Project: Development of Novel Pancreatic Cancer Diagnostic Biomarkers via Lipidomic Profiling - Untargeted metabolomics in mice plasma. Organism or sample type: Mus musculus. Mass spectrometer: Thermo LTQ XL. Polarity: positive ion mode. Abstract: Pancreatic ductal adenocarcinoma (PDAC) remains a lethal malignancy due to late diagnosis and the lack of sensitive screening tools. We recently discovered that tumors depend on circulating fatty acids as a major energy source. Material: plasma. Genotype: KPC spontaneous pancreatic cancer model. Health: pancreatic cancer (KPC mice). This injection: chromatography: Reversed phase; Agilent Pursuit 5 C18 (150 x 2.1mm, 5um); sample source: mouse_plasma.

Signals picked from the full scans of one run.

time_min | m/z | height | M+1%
17.74 | 116.985 | 5.3e5 | -
17.75 | 177.043 | 8.6e5 | -
17.75 | 191.046 | 7.1e5 | -
17.75 | 163.027 | 5.5e5 | -
17.84 | 185.092 | 3.7e5 | -
17.88 | 149.022 | 3.5e5 | -
17.92 | 143.045 | 2.9e5 | -
17.98 | 369.350 | 2.7e5 | -
18.03 | 149.116 | 3.0e5 | -
18.15 | 149.042 | 4.2e5 | -
18.20 | 177.042 | 2.7e5 | -
18.27 | 149.116 | 3.2e5 | -
18.38 | 171.098 | 3.8e5 | -
18.38 | 195.035 | 3.4e5 | -
18.38 | 115.176 | 3.3e5 | -
18.71 | 149.035 | 4.9e5 | -
18.77 | 115.172 | 2.6e5 | -
18.81 | 149.116 | 2.9e5 | -
18.94 | 149.035 | 5.1e5 | -
19.02 | 149.116 | 2.9e5 | -
19.05 | 195.035 | 3.1e5 | -
19.14 | 199.168 | 3.1e5 | -
19.39 | 171.098 | 3.3e5 | -
19.41 | 149.116 | 3.5e5 | -
19.46 | 149.034 | 6.3e5 | -
19.69 | 195.035 | 3.0e5 | -
